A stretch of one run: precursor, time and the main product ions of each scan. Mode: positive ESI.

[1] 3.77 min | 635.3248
Peak|ProductMz|I [%]
1|57.0709|1
2|163.1125|2
3|215.1386|1
4|219.1752|5
5|223.0481|3
6|228.1936|1
7|271.2030|4
8|279.1135|5
9|335.1717|2
10|361.0911|1
11|467.1423|6
12|478.3249|5
13|523.1934|14
14|523.2187|7
15|579.2153|1
16|579.2597|23
17|594.1359|6
18|626.9691|4
19|635.3251|100

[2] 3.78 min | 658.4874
Peak|ProductMz|I [%]
1|133.0694|3
2|177.0902|25
3|177.1129|1
4|268.1876|1
5|349.2671|1
6|369.3444|2
7|369.3620|1
8|459.2540|5
9|459.2835|2
10|465.3531|1
11|507.3959|1
12|556.2557|1
13|641.3185|3
14|656.3707|2
15|658.4888|100

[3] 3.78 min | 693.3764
Peak|ProductMz|I [%]
1|59.0635|9
2|272.0800|3
3|335.2169|3
4|369.3500|19
5|413.2595|4
6|633.1722|9
7|633.2983|5
8|693.3729|100

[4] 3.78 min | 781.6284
Peak|ProductMz|I [%]
1|381.2983|100
2|423.3299|5
3|763.5218|3
4|763.5472|4
5|781.6305|26

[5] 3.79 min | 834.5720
Peak|ProductMz|I [%]
1|219.1741|3
2|498.2991|3
3|576.2700|8
4|632.3312|9
5|660.3966|6
6|688.3915|6
7|761.4874|15
8|772.5314|4
9|817.5454|100
10|834.5721|45

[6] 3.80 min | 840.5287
Peak|ProductMz|I [%]
1|184.0723|33
2|439.2947|4
3|449.3354|4
4|712.4904|9
5|804.5499|39
6|822.5618|100
7|837.8420|6

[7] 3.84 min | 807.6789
Peak|ProductMz|I [%]
1|184.0735|11
2|185.0776|4
3|186.0798|2
4|219.1784|1
5|399.2602|11
6|400.2542|3
7|406.3053|2
8|407.3459|15
9|415.2714|2
10|416.2053|3
11|417.1631|2
12|417.3693|5
13|417.3884|1
14|425.3578|24
15|429.2382|1
16|591.2433|2
17|703.3867|2
18|715.4005|2
19|771.5016|2
20|789.5520|25
21|789.5974|3
22|807.6768|100

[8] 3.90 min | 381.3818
Peak|ProductMz|I [%]
1|59.0593|10
2|88.1129|8
3|101.0580|13
4|154.9335|44
5|172.9453|67
6|200.9745|32
7|214.9524|29
8|214.9621|20
9|216.9607|26
10|233.0013|20
11|258.9933|21
12|260.9550|71
13|261.0312|36
14|278.9669|52
15|336.3335|16
16|363.2997|25
17|363.3171|17
18|364.3078|42
19|381.3795|100

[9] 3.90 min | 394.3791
Peak|ProductMz|I [%]
1|59.0625|100
2|149.0238|18
3|150.0247|25
4|151.0270|29
5|152.0360|5
6|169.0381|5
7|170.0427|3
8|195.1222|21
9|195.1499|3
10|377.3257|30
11|394.3792|45

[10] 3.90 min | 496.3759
Peak|ProductMz|I [%]
1|57.0717|1
2|62.0625|2
3|75.0455|1
4|89.0590|1
5|98.9878|1
6|104.1082|1
7|142.0242|1
8|155.0096|1
9|184.0704|3
10|283.1747|3
11|355.3460|1
12|355.3615|2
13|435.3195|2
14|436.2944|1
15|453.3337|13
16|461.3642|2
17|461.3937|1
18|478.3616|15
19|479.3740|1
20|479.4812|1
21|496.3725|100

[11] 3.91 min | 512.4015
Peak|ProductMz|I [%]
1|71.0896|6
2|88.1108|9
3|95.0911|5
4|105.0696|8
5|122.0881|11
6|133.0821|6
7|177.0896|57
8|177.1142|7
9|323.3399|14
10|327.1998|100
11|379.3459|10
12|379.3643|47
13|421.3646|16
14|449.3664|5
15|467.3746|44
16|477.3466|17
17|477.3774|28
18|477.3982|28
19|495.3422|6
20|495.3736|74
21|495.3964|17

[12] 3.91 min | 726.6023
Peak|ProductMz|I [%]
1|149.0226|32
2|167.0347|7
3|184.0704|3
4|261.1473|5
5|279.1596|13
6|335.1103|6
7|391.2826|100
8|397.2945|5
9|416.3048|4

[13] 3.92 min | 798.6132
Peak|ProductMz|I [%]
1|184.0727|21
2|391.2832|11
3|780.5507|100

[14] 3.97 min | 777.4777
Peak|ProductMz|I [%]
1|163.1104|5
2|179.1067|8
3|184.0735|16
4|217.1599|3
5|219.1726|40
6|260.1602|5
7|524.2809|29
8|592.2642|4
9|630.3094|5
10|648.3169|30
11|686.3772|4
12|686.3994|3
13|704.3727|3
14|704.3966|18
15|717.4077|4
16|718.4906|3
17|721.3735|3
18|742.4481|8
19|757.5757|7
20|758.5648|3
21|759.5549|71
22|777.4840|100

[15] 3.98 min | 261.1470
Peak|ProductMz|I [%]
1|56.9660|5
2|71.9534|13
3|98.9761|100
4|99.9775|34
5|99.9926|9
6|115.0566|13
7|116.9872|14
8|140.0014|25
9|140.9938|7
10|141.0070|13
11|141.0391|19
12|149.0208|11
13|159.0004|16
14|159.0323|97
15|159.9736|8
16|159.9963|26
17|160.0347|20
18|178.0125|13
19|178.0578|13
20|201.0639|13
21|244.2254|10

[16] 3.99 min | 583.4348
Peak|ProductMz|I [%]
1|88.1121|9
2|119.0825|4
3|161.1315|13
4|213.0900|15
5|215.0941|10
6|219.1776|5
7|287.2740|11
8|330.9667|24
9|369.3456|6
10|369.3795|13
11|481.1414|22
12|523.3706|100
13|523.3932|23

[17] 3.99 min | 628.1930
Peak|ProductMz|I [%]
1|223.0628|20
2|267.0001|11
3|281.0490|13
4|285.0020|7
5|297.0854|9
6|299.0587|4
7|341.0172|20
8|355.0704|90
9|359.0336|4
10|369.3511|3
11|371.1005|100
12|389.1120|7
13|415.0401|4
14|429.0871|20
15|439.3338|4
16|445.1146|22
17|593.1492|6
18|611.1774|3
19|611.3278|5
20|628.1921|65

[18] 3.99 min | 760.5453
Peak|ProductMz|I [%]
1|184.0727|24
2|742.5364|100
3|760.5471|53

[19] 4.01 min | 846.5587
Peak|ProductMz|I [%]
1|184.0726|15
2|456.3673|3
3|828.5511|70
4|846.5571|100

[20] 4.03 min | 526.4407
Peak|ProductMz|I [%]
1|59.0644|4
2|88.1124|23
3|89.0596|1
4|133.0831|8
5|136.0589|3
6|136.0827|1
7|177.1109|3
8|184.0792|4
9|186.0800|2
10|283.1730|1
11|327.1989|26
12|327.2241|2
13|413.2763|2
14|491.3808|8
15|491.4342|7
16|506.3603|2
17|508.3495|2
18|508.3909|2
19|509.4110|5
20|509.4622|1
21|526.4377|100

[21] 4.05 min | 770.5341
Peak|ProductMz|I [%]
1|184.0720|17
2|367.3437|2
3|380.2856|1
4|413.2591|1
5|414.2668|1
6|710.3919|1
7|735.5557|1
8|752.5201|23
9|770.5308|100

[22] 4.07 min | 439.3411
Peak|ProductMz|I [%]
1|89.0576|9
2|133.0868|8
3|134.0878|13
4|149.0174|17
5|149.0269|6
6|172.9471|24
7|184.0703|37
8|214.9560|68
9|232.9701|21
10|239.1472|56
11|240.1559|100
12|256.9636|51
13|258.9456|29
14|276.9579|15
15|279.1713|8
16|398.2987|9
17|404.3740|27
18|421.3798|28
19|422.3603|56

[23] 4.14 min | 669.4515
Peak|ProductMz|I [%]
1|219.1731|100
2|279.0919|19
3|369.3497|3
4|596.3662|31

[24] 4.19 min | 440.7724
Peak|ProductMz|I [%]
1|88.1112|1
2|123.1128|5
3|283.1755|2
4|303.2875|7
5|339.1563|34
6|356.1611|8
7|357.1650|8
8|357.1784|23
9|375.1736|38
10|405.3728|21
11|405.3955|11
12|423.3837|33
13|431.7434|6
14|440.7736|100

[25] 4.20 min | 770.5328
Peak|ProductMz|I [%]
1|184.0729|20
2|367.3262|3
3|369.3564|3
4|383.3308|4
5|752.5184|51
6|752.5447|6
7|752.5754|5
8|770.5311|100

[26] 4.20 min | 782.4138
Peak|ProductMz|I [%]
1|124.9988|1
2|139.1207|1
3|184.0742|18
4|365.1897|2
5|369.3528|2
6|371.3187|1
7|383.3321|2
8|383.3552|1
9|449.2817|2
10|593.5146|2
11|625.8998|3
12|747.5015|1
13|764.5176|4
14|764.5452|11
15|764.5729|4
16|765.4324|3
17|782.4137|100

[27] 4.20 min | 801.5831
Peak|ProductMz|I [%]
1|184.0720|15
2|783.5687|100
3|801.5770|54

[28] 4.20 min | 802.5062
Peak|ProductMz|I [%]
1|59.0634|3
2|184.0721|28
3|185.0804|3
4|383.3293|4
5|619.4868|10
6|743.4858|8
7|766.5632|6
8|784.5707|100

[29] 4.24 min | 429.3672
Peak|ProductMz|I [%]
1|59.0622|42
2|237.0804|3
3|351.1857|13
4|365.3460|14
5|369.2212|14
6|383.3426|14
7|394.2260|7
8|411.7986|11
9|429.3674|100

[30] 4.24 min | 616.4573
Peak|ProductMz|I [%]
1|147.1184|5
2|149.1333|3
3|161.1334|5
4|203.1798|3
5|243.2087|5
6|257.2322|5
7|287.2678|7
8|369.3512|100
9|383.3260|4
10|557.1651|12
11|599.4253|6
12|616.4534|54

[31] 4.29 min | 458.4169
Peak|ProductMz|I [%]
1|59.0627|9
2|88.1129|100
3|177.1057|23
4|221.1551|11
5|273.1107|12
6|286.1770|15
7|307.1124|18
8|329.1755|24
9|351.1916|14
10|385.2361|36
11|397.2931|23
12|398.2831|19
13|398.2953|86
14|405.3294|12
15|416.3044|53
16|423.3522|17
17|440.3940|9
18|441.2638|16
19|441.2930|21
20|441.3186|41
21|441.3690|35
22|458.4131|57

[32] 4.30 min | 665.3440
Peak|ProductMz|I [%]
1|119.0865|16
2|133.0644|10
3|184.0713|6
4|235.1466|11
5|237.1686|12
6|261.1190|5
7|279.1148|6
8|307.1204|5
9|353.2263|5
10|383.3199|5
11|411.1793|4
12|429.1819|7
13|441.2104|10
14|531.2870|4
15|545.2562|11
16|606.4548|4
17|607.4187|6
18|607.4547|9
19|612.4751|14
20|630.4654|3
21|648.4705|3
22|665.3423|100

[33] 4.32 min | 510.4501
Peak|ProductMz|I [%]
1|60.0856|1
2|62.0621|1
3|85.0304|3
4|86.0982|1
5|119.0259|1
6|141.0123|1
7|184.0787|3
8|339.2650|2
9|381.2950|1
10|451.3811|2
11|475.4848|1
12|492.3223|1
13|492.3474|4
14|493.3734|1
15|493.4064|1
16|493.4659|2
17|510.4501|100

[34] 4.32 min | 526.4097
Peak|ProductMz|I [%]
1|89.0600|2
2|133.0646|11
3|133.0852|2
4|177.0907|57
5|327.1842|17
6|327.2026|10
7|341.3049|2
8|509.3884|3
9|509.4129|3
10|526.4155|100

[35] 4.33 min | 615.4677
Peak|ProductMz|I [%]
1|59.0616|20
2|368.3411|13
3|369.3630|13
4|615.4734|100

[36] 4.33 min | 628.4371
Peak|ProductMz|I [%]
1|104.1065|4
2|119.0868|3
3|133.0706|5
4|177.0906|29
5|223.0586|6
6|241.0683|2
7|266.9989|5
8|281.0549|4
9|341.0142|3
10|355.0713|10
11|367.3342|2
12|369.3475|15
13|371.1061|9
14|415.2329|6
15|423.4114|2
16|429.0890|2
17|445.1189|2
18|467.3765|2
19|485.3419|2
20|569.3573|34
21|611.4368|17
22|628.4314|100

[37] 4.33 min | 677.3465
Peak|ProductMz|I [%]
1|59.0630|9
2|135.1188|1
3|335.2179|3
4|617.1386|3
5|617.1826|37
6|677.3454|100

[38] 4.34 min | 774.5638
Peak|ProductMz|I [%]
1|184.0728|22
2|756.5493|100
3|774.5596|27

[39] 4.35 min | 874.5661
Peak|ProductMz|I [%]
1|184.0726|10
2|574.2822|2
3|753.4277|1
4|756.5477|4
5|757.5593|2
6|775.5712|1
7|812.5092|36
8|814.5188|1
9|816.5806|3
10|838.5583|2
11|843.5138|1
12|856.5663|11
13|874.5587|100

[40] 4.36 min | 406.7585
Peak|ProductMz|I [%]
1|86.0958|5
2|295.1921|7
3|315.1689|3
4|317.1791|100
5|335.1892|37
6|336.1917|4
7|353.1987|5
8|397.7559|23
9|406.7601|37

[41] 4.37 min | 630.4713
Peak|ProductMz|I [%]
1|147.1134|4
2|161.1270|3
3|227.0926|7
4|245.1062|4
5|355.0730|8
6|357.0624|8
7|367.3223|4
8|367.3468|7
9|369.3492|100
10|371.0981|12
11|372.0930|8
12|373.1018|7
13|384.3259|4
14|425.3859|5
15|447.1157|5
16|570.3535|6
17|595.4412|8
18|613.4353|14
19|630.4711|77

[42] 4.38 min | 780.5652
Peak|ProductMz|I [%]
1|184.0728|3
2|465.2521|1
3|579.5030|1
4|597.5021|18
5|721.4987|14
6|762.5380|3
7|778.0848|1
8|780.5667|100

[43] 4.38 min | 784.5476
Peak|ProductMz|I [%]
1|184.0729|21
2|367.3361|6
3|369.3520|4
4|383.3365|7
5|579.4913|2
6|597.4817|2
7|735.4598|3
8|748.5215|2
9|749.5538|2
10|756.5663|3
11|766.5400|80
12|784.5583|100

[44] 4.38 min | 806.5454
Peak|ProductMz|I [%]
1|86.1003|1
2|184.0722|10
3|416.2021|1
4|416.3117|1
5|478.3238|1
6|623.5087|1
7|747.4385|1
8|747.4816|1
9|747.5172|1
10|774.5386|2
11|788.5448|14
12|806.5447|100

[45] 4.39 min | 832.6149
Peak|ProductMz|I [%]
1|184.0724|18
2|756.5496|100
3|774.5570|69
4|800.5867|6
5|814.5361|5
6|814.5789|3

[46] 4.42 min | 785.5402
Peak|ProductMz|I [%]
1|184.0727|17
2|185.0726|2
3|368.3365|2
4|369.3550|3
5|370.3517|2
6|383.3315|3
7|384.3403|2
8|478.3331|3
9|518.3264|3
10|613.4696|3
11|613.4986|1
12|688.5190|2
13|732.5143|2
14|737.4683|8
15|756.5544|28
16|757.5452|2
17|757.5668|2
18|767.5421|43
19|772.5512|2
20|774.5568|19
21|776.5384|2
22|785.5517|100

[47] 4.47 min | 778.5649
Peak|ProductMz|I [%]
1|184.0735|15
2|185.0757|5
3|186.0767|5
4|595.4926|5
5|719.4828|5
6|758.5577|5
7|759.5663|3
8|760.5655|73
9|778.5674|100

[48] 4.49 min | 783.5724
Peak|ProductMz|I [%]
1|184.0727|14
2|185.0763|2
3|370.3511|1
4|383.3289|1
5|614.8967|1
6|756.5565|2
7|757.5538|2
8|764.5531|1
9|765.5610|14
10|774.5627|2
11|775.5640|1
12|783.5663|100

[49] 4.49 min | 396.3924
Peak|ProductMz|I [%]
1|59.0631|100
2|149.0233|28
3|162.0920|4
4|249.0800|4
5|261.1508|4
6|338.3481|14
7|379.2119|14
8|379.2873|3
9|396.3963|26

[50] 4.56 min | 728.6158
Peak|ProductMz|I [%]
1|113.1328|3
2|149.0231|32
3|167.0332|11
4|261.1475|5
5|279.1581|12
6|391.2839|100

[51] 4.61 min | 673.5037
Peak|ProductMz|I [%]
1|184.0729|100
2|305.1039|6
3|319.2814|4
4|335.1244|7
5|335.2227|7
6|336.1445|9
7|336.2245|16
8|336.3141|7
9|338.3288|3
10|338.3470|3
11|369.3549|9
12|370.3595|7
13|371.3610|3
14|552.2325|4
15|613.4473|4
16|632.4138|5
17|638.1553|5
18|656.5348|4

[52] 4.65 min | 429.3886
Peak|ProductMz|I [%]
1|67.0557|8
2|81.0701|3
3|109.1014|75
4|127.1114|17
5|180.9979|3
6|267.2682|7
7|383.3309|5
8|393.3721|66
9|411.3824|100
10|412.3853|3
11|429.3850|23

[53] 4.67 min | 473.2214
Peak|ProductMz|I [%]
1|147.0196|10
2|147.1171|4
3|165.0306|5
4|210.9902|3
5|229.0021|5
6|305.0354|6
7|361.0970|13
8|361.1931|7
9|417.1595|100
10|417.2549|4
11|473.2213|41

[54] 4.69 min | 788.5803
Peak|ProductMz|I [%]
1|184.0726|21
2|770.5667|100
3|788.5769|55

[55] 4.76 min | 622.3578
Peak|ProductMz|I [%]
1|215.1422|5
2|216.1454|4
3|223.0511|19
4|224.0546|10
5|271.2049|9
6|272.2087|12
7|279.1139|16
8|280.1170|14
9|335.1770|13
10|336.1803|18
11|397.0586|5
12|398.0626|5
13|433.1505|5
14|434.1557|9
15|453.1204|17
16|454.1249|29
17|509.1839|39
18|510.1877|100
19|565.2453|13
20|566.2501|76
21|620.3176|4

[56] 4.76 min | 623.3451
Peak|ProductMz|I [%]
1|223.0515|14
2|224.0547|11
3|225.0580|5
4|271.2043|6
5|272.2082|8
6|273.2121|6
7|279.1150|11
8|280.1165|14
9|281.1196|8
10|335.1769|7
11|336.1815|13
12|337.1826|10
13|434.1607|5
14|435.1605|7
15|453.1201|5
16|454.1267|20
17|455.1279|25
18|509.1862|9
19|510.1873|50
20|511.1908|100
21|566.2474|21
22|567.2532|82

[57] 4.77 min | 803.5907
Peak|ProductMz|I [%]
1|184.0731|16
2|369.3510|4
3|370.3519|5
4|785.5843|100
5|803.5907|32

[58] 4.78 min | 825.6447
Peak|ProductMz|I [%]
1|184.0729|22
2|807.5716|100

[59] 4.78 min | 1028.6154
Peak|ProductMz|I [%]
1|509.1822|4
2|565.2465|8
3|621.3102|100
4|638.3351|37
5|1028.6117|13

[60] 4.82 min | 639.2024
Peak|ProductMz|I [%]
1|223.0516|6
2|224.0549|4
3|271.2055|5
4|272.2089|7
5|279.1144|8
6|280.1179|7
7|335.1770|9
8|336.1807|11
9|453.1219|9
10|454.1258|12
11|509.1838|22
12|510.1870|31
13|565.2468|12
14|566.2490|40
15|620.3170|4
16|621.3092|12
17|622.3107|100
18|623.9455|6
19|624.1398|3

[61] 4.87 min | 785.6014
Peak|ProductMz|I [%]
1|184.0728|51
2|185.0761|6
3|368.3351|3
4|369.3522|5
5|370.3516|6
6|383.3302|6
7|384.3348|6
8|643.2860|4
9|725.2866|5
10|750.5386|4
11|767.5754|100
12|768.3141|6
13|768.5468|6

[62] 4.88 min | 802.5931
Peak|ProductMz|I [%]
1|184.0734|17
2|784.5836|100
3|802.5926|37

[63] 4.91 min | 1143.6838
Peak|ProductMz|I [%]
1|523.3730|14
2|643.2897|82
3|1143.6726|100

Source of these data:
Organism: Rattus norvegicus
Genotype: high capacity runner
Treatment: caloric restriction 40%
Time: 52 weeks of diet
Material: plasma
Method: reversed phase LC-QTOF
Feeding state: Fed
Dataset: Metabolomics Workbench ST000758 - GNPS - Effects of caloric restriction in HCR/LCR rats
